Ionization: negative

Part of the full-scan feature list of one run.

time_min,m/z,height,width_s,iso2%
6.97,162.984,1.1e1,5,-
6.97,146.936,9.1e0,5,-
6.98,102.947,2.3e1,4,-
6.98,125.875,3.1e1,11,-
6.98,102.949,2.4e1,25,-
6.98,117.926,1.2e1,6,-
6.98,101.942,7.1e0,5,-
6.99,115.920,1.7e1,17,-
6.99,195.812,1.6e1,9,-
7.00,112.982,6.1e0,4,-
7.01,219.849,6.1e0,6,-
7.02,199.809,9.3e0,4,-
7.02,129.865,5.1e0,4,-
7.03,206.982,7.1e0,4,-
7.04,229.012,6.1e0,3,-
7.04,145.930,1.2e1,6,-
7.04,134.986,1.0e1,4,-
7.04,153.869,5.1e0,5,-
7.05,168.836,2.8e1,10,-
7.05,118.997,7.1e0,4,-
7.06,162.840,2.4e1,10,-
7.09,176.831,1.0e1,5,-
7.09,157.867,5.1e0,5,-
7.09,146.937,1.5e1,8,-
7.09,135.902,6.9e0,4,-
7.10,183.017,1.3e1,7,-
7.10,134.872,1.3e1,5,-
7.11,127.868,2.1e1,5,-
7.12,173.872,1.1e1,4,-
7.12,125.898,7.9e0,4,-
7.12,178.869,7.7e0,4,-
7.13,136.874,1.0e1,6,-
7.15,207.835,9.1e0,7,-
7.15,205.837,9.1e0,5,-
7.16,159.865,8.1e0,4,-
7.16,112.980,5.5e0,5,-
7.16,179.846,5.1e0,4,-
7.16,230.870,5.1e0,5,-
7.17,159.875,1.8e1,5,-
7.19,136.869,9.1e0,5,-
7.19,174.882,6.1e0,5,-
7.21,127.871,2.6e1,14,-
7.21,146.937,1.5e1,13,-
7.21,561.325,6.1e0,5,-
7.21,219.857,5.1e0,4,-
7.22,162.841,2.9e1,17,-
7.22,134.983,6.6e0,5,-
7.22,171.832,5.1e0,3,-
7.23,197.807,3.3e1,7,-
7.23,122.895,6.1e0,6,-
7.24,199.854,5.7e0,6,-
7.25,160.839,3.6e1,4,-
7.25,162.983,9.1e0,13,-
7.26,161.864,1.5e1,5,-
7.26,164.838,1.3e1,8,-
7.27,178.979,9.1e0,8,-
7.28,125.873,3.5e1,4,-
7.28,165.861,6.1e0,4,-
7.28,182.871,6.1e0,6,-
7.29,172.832,4.3e1,18,-
7.29,115.920,1.7e1,10,-
7.31,159.870,8.4e0,7,-
7.31,138.873,7.1e0,5,-
7.32,174.827,1.7e1,6,-
7.34,143.864,8.1e0,3,-
7.37,170.834,4.6e1,46,-
7.37,134.989,7.1e0,6,-
7.37,125.873,3.8e1,5,-
7.37,126.881,7.1e0,3,-
7.38,103.921,1.3e1,10,-
7.39,145.930,1.3e1,6,-
7.39,114.939,1.2e1,3,-
7.41,160.842,3.0e1,5,-
7.41,178.862,9.7e0,4,-
7.42,100.933,1.1e1,12,-
7.42,178.975,1.0e1,4,-
7.42,123.905,6.1e0,3,-
7.43,102.951,2.5e1,7,-
7.43,115.922,2.4e1,8,-
7.43,159.876,1.0e1,4,-
7.43,171.841,5.1e0,3,-
7.44,125.875,3.4e1,10,-
7.44,677.140,7.9e0,3,-
7.45,195.811,2.7e1,9,-
7.45,177.850,5.5e0,4,-
7.46,173.864,9.1e0,4,-
7.48,174.874,9.5e0,5,-
7.48,180.868,6.1e0,4,-
7.49,160.845,3.3e1,13,-
7.49,102.949,2.7e1,25,-
7.50,178.980,1.0e1,4,-
7.50,134.987,6.1e0,6,-
7.51,163.838,6.1e0,4,-
7.53,162.988,9.7e0,6,-
7.53,197.808,3.2e1,10,-
7.53,174.828,1.4e1,13,-
7.54,178.976,7.8e0,5,-
7.54,199.851,7.1e0,5,-
7.56,147.890,5.1e0,5,-
7.57,291.072,5.1e0,8,-
7.58,114.935,8.1e0,4,-
7.59,161.866,1.0e1,5,-
7.59,141.866,1.2e1,5,-
7.60,168.837,2.8e1,20,-
7.60,117.928,1.9e1,14,-
7.60,143.867,7.1e0,7,-
7.61,145.936,1.6e1,6,-
7.61,134.991,6.1e0,6,-
7.63,115.918,1.6e1,3,-
7.63,136.873,1.1e1,4,-
7.63,176.826,6.7e0,8,-
7.64,274.849,5.1e0,5,-
7.64,197.812,3.3e1,4,-
7.64,208.842,7.1e0,5,-
7.65,115.922,2.0e1,5,-
7.65,163.858,1.4e1,4,-
7.65,352.865,8.1e0,4,-
7.67,164.843,1.4e1,3,-
7.67,272.785,7.1e0,4,-
7.67,205.836,5.3e0,3,-
7.67,112.983,5.1e0,5,-
7.68,168.834,2.5e1,5,-
7.68,145.939,9.6e0,6,-
7.68,101.938,9.3e0,9,-
7.68,138.868,7.1e0,5,-
7.68,128.927,5.1e0,5,-
7.69,162.988,1.0e1,5,-
7.70,195.810,2.2e1,5,-
7.71,147.899,5.1e0,5,-
7.72,155.861,7.1e0,5,-
7.72,218.858,6.2e0,5,-
7.73,160.841,3.0e1,6,-
7.73,201.808,5.1e0,2,-
7.74,172.833,3.0e1,6,-
7.74,184.866,5.2e0,6,-
7.75,134.874,7.9e0,4,-
7.75,174.883,5.1e0,4,-
7.77,168.836,2.6e1,5,-
7.77,103.923,1.3e1,8,-
7.78,160.843,3.0e1,12,-
7.78,199.802,2.0e1,6,-
7.78,136.871,1.4e1,4,-
7.79,115.925,2.3e1,6,-
7.79,180.867,1.2e1,5,-
7.80,117.928,1.7e1,3,-
7.80,101.930,6.1e0,4,-
7.80,164.837,1.0e1,9,-
7.80,146.939,9.1e0,4,-
7.80,151.880,7.3e0,8,-
7.81,141.868,1.3e1,5,-
7.82,100.931,1.5e1,7,-
7.82,153.873,9.1e0,2,-
7.82,182.864,6.1e0,4,-
7.82,118.991,6.1e0,6,-
7.82,112.992,5.1e0,9,-
7.83,163.851,9.2e0,4,-
7.83,178.864,9.1e0,5,-
7.84,209.841,5.1e0,4,-
7.85,172.831,3.0e1,5,-
7.85,145.931,9.1e0,4,-
7.86,102.951,2.1e1,9,-
7.86,157.863,7.2e0,4,-
7.86,135.903,6.1e0,4,-
7.87,125.875,3.6e1,4,-
7.87,197.811,3.2e1,10,-
7.87,115.918,2.3e1,5,-
7.88,168.839,2.7e1,6,-
7.88,117.931,1.3e1,3,-
7.89,146.939,1.7e1,6,-
7.91,163.844,1.2e1,4,-
7.91,126.874,6.1e0,3,-
7.92,115.922,2.2e1,7,-
7.93,145.935,1.2e1,3,-
7.94,137.011,3.2e1,6,-
7.95,136.883,1.2e1,4,-
7.95,206.829,5.1e0,5,-
7.96,182.863,7.1e0,5,-
7.97,168.836,2.0e1,5,-
7.97,197.806,3.0e1,5,-
7.97,114.943,8.1e0,5,-
7.99,183.021,1.0e1,6,-
7.99,207.839,8.1e0,4,-
7.99,174.875,8.1e0,3,-
7.99,178.976,6.1e0,5,-
8.00,145.930,9.7e0,5,-
8.02,137.007,4.1e1,8,-
8.02,134.895,9.1e0,7,-
8.02,207.927,8.1e0,5,-
8.02,143.867,1.0e1,8,-
8.04,195.809,2.5e1,3,-
8.04,178.867,1.0e1,5,-
8.04,123.901,9.7e0,10,-
8.04,219.834,5.1e0,4,-
8.05,177.843,6.1e0,5,-
8.06,136.874,7.9e0,3,-
8.06,171.870,7.1e0,4,-
8.06,147.886,5.8e0,5,-
8.07,125.872,3.6e1,7,-
8.07,153.876,6.1e0,5,-
8.08,152.906,7.1e0,5,-
8.08,339.203,9.1e0,5,-
8.09,172.836,2.8e1,7,-
8.09,297.793,5.1e0,3,-
8.10,199.803,1.9e1,6,-
8.10,183.014,1.2e1,3,-
8.11,218.869,7.2e0,5,-
8.12,168.838,2.4e1,6,-
8.12,162.975,7.1e0,3,-
8.13,117.930,1.9e1,6,-
8.13,174.829,1.7e1,9,-
8.13,206.975,9.1e0,6,-
8.14,170.834,3.9e1,16,-
8.14,195.814,2.6e1,9,-
8.14,186.884,5.1e0,4,-
8.15,127.871,2.3e1,5,-
8.17,160.843,3.3e1,13,-
8.17,146.940,1.5e1,10,-
8.17,134.987,8.1e0,5,-
8.18,122.893,7.1e0,8,-
8.19,137.009,3.5e1,5,-
8.19,129.869,9.1e0,10,-
8.19,136.903,1.2e1,3,-
8.20,511.244,7.1e0,5,-
8.20,128.931,6.1e0,3,-
8.21,172.831,3.1e1,5,-
8.24,174.834,1.6e1,6,-
8.24,123.900,6.1e0,6,-
8.26,307.855,6.1e0,4,-
8.27,145.933,1.2e1,5,-
8.28,102.949,2.6e1,42,-
8.28,183.017,1.2e1,4,-
8.28,134.892,1.1e1,5,-
8.28,206.820,5.8e0,6,-
8.29,511.258,7.0e0,3,-
8.30,127.872,1.9e1,5,-
8.30,425.099,6.1e0,3,-
8.31,174.830,1.7e1,8,-
8.31,159.871,1.6e1,5,-
8.31,146.940,1.4e1,4,-
8.31,153.873,7.1e0,5,-
8.32,117.928,2.2e1,16,-
8.32,562.104,8.1e0,3,-
8.32,126.880,7.1e0,9,-
8.33,137.011,2.9e1,8,-
8.34,178.862,6.1e0,3,-
8.35,207.830,9.1e0,3,-
8.35,172.830,3.5e1,10,-
8.37,217.865,5.1e0,6,-
8.38,137.007,3.1e1,12,-
8.38,134.901,8.8e0,5,-
8.40,177.856,5.6e0,5,-
8.41,161.858,1.5e1,5,-
8.41,101.936,6.4e0,6,-
8.41,115.921,2.9e1,16,-
8.41,178.976,8.7e0,5,-
8.42,174.826,1.7e1,4,-
8.42,146.938,1.6e1,6,-
8.42,190.927,6.1e0,3,-
8.43,134.985,8.1e0,5,-
8.43,112.983,7.1e0,6,-
8.44,141.870,1.1e1,5,-
8.44,173.872,9.1e0,5,-
8.44,138.877,6.1e0,6,-
8.46,100.932,1.7e1,14,-
8.46,170.836,4.5e1,16,-
8.46,168.837,2.4e1,21,-
8.46,206.971,1.2e1,2,-
8.46,182.862,7.1e0,4,-
8.46,150.914,6.1e0,5,-
8.47,129.868,8.1e0,6,-
8.47,243.794,5.2e0,4,-
8.48,162.841,3.7e1,11,-
8.48,183.015,1.3e1,10,-
8.49,153.894,5.1e0,4,-
8.51,161.864,1.4e1,5,-
8.51,162.986,1.1e1,3,-
8.51,122.895,8.8e0,5,-
8.51,190.926,7.1e0,4,-
8.51,153.873,5.1e0,4,-
8.52,134.991,1.1e1,3,-
8.52,339.192,1.1e1,5,-
8.52,160.845,3.5e1,16,-
8.52,195.811,3.2e1,11,-
8.52,136.870,1.1e1,4,-
8.52,179.839,6.1e0,5,-
8.53,141.866,1.8e1,7,-
8.53,511.258,5.1e0,4,-
8.54,178.864,5.1e0,5,-
8.55,162.981,8.5e0,6,-
8.55,178.979,8.2e0,4,-
8.56,114.933,1.5e1,3,-
8.57,137.010,3.6e1,12,-
8.57,162.836,3.1e1,6,-
8.57,127.872,2.4e1,12,-
8.57,176.830,7.1e0,5,-
8.57,136.875,1.3e1,4,-
8.57,145.932,9.1e0,7,-
8.57,101.937,6.1e0,4,-
8.57,104.924,6.1e0,4,-
8.58,102.951,2.1e1,5,-
8.59,199.809,2.0e1,6,-
8.59,339.197,1.6e1,5,-
8.59,164.840,1.2e1,6,-
8.59,177.845,5.1e0,4,-
8.60,161.869,1.5e1,5,-
8.61,172.831,3.1e1,4,-
8.61,117.923,1.7e1,4,-
8.61,103.922,1.5e1,4,-
8.61,135.901,9.1e0,3,-
8.61,120.896,5.1e0,3,-
8.61,123.906,5.1e0,5,-
8.63,160.843,4.2e1,9,-
8.63,164.837,1.5e1,4,-
8.63,101.941,8.1e0,3,-
8.63,180.862,1.2e1,4,-
8.64,118.994,7.7e0,5,-
8.65,100.929,2.4e1,8,-
8.65,186.843,7.0e0,3,-
8.66,206.983,9.1e0,8,-
8.68,172.835,3.6e1,5,-
8.69,172.827,4.1e1,4,-
8.69,162.986,9.1e0,7,-
8.70,168.836,2.6e1,4,-
8.71,195.812,3.6e1,7,-
8.72,145.935,1.4e1,4,-
8.72,270.861,9.1e0,3,-
8.73,103.917,1.0e1,8,-
8.73,157.866,9.1e0,4,-
8.73,316.738,8.1e0,4,-
8.74,174.827,1.8e1,5,-
8.74,146.943,1.4e1,8,-
8.74,339.193,1.4e1,6,-
8.74,103.922,1.3e1,6,-
8.74,117.927,1.5e1,7,-
8.74,134.897,1.3e1,6,-
8.74,159.871,1.2e1,4,-
8.74,164.844,1.0e1,3,-
8.74,153.877,7.1e0,8,-
8.76,208.827,7.1e0,8,-
8.77,173.874,1.5e1,5,-
8.77,218.868,1.0e1,5,-
8.77,123.903,9.1e0,5,-
8.77,138.876,6.1e0,4,-
8.78,134.882,2.0e1,4,-
8.78,174.833,1.9e1,5,-
8.78,141.865,1.0e1,6,-
8.79,180.860,1.1e1,5,-
8.79,201.804,5.1e0,5,-
8.79,147.892,5.1e0,5,-
8.79,162.839,4.1e1,17,-
8.79,183.014,1.3e1,9,-
8.80,174.877,9.9e0,3,-
8.80,179.844,8.1e0,4,-
8.81,102.948,2.4e1,31,-
8.81,150.915,6.1e0,5,-
8.81,177.848,5.1e0,3,-
8.81,447.144,5.1e0,5,-
8.82,125.874,4.2e1,42,-
8.83,160.842,4.1e1,30,-
8.84,134.988,7.1e0,8,-
8.84,112.987,5.1e0,8,-
8.85,195.811,3.2e1,11,-
8.85,127.870,2.8e1,23,-
8.85,146.939,1.4e1,9,-
8.85,100.935,1.3e1,3,-
8.85,159.872,1.1e1,4,-
8.86,164.841,1.4e1,4,-
8.86,176.834,9.8e0,3,-
8.88,137.009,3.2e1,14,-
8.88,168.834,2.8e1,9,-
8.88,173.874,9.6e0,5,-
8.88,123.902,7.1e0,4,-
8.89,103.916,1.3e1,7,-
8.89,135.904,7.9e0,4,-
8.89,122.896,6.1e0,4,-
8.90,179.842,9.1e0,4,-
8.90,136.870,9.1e0,5,-
8.90,129.869,8.1e0,3,-
8.91,174.831,2.0e1,4,-
8.93,134.986,1.2e1,4,-
8.93,646.997,9.5e0,3,-
8.93,176.823,7.8e0,3,-
8.94,117.927,2.2e1,4,-
8.94,182.866,7.9e0,4,-
8.95,520.060,2.7e1,5,-
8.95,159.865,1.4e1,6,-
8.95,146.943,1.2e1,4,-
8.96,168.835,3.2e1,4,-
8.96,100.935,1.4e1,3,-
8.96,162.980,1.1e1,11,-
8.98,138.869,1.0e1,3,-
8.99,100.931,1.4e1,5,-
9.00,114.932,8.2e0,3,-
9.01,180.865,1.2e1,6,-
9.01,103.921,1.2e1,7,-
9.01,157.865,8.1e0,5,-
9.01,136.872,1.5e1,7,-
9.01,101.936,8.1e0,5,-
9.02,531.090,3.3e1,13,-
9.02,174.827,1.8e1,4,-
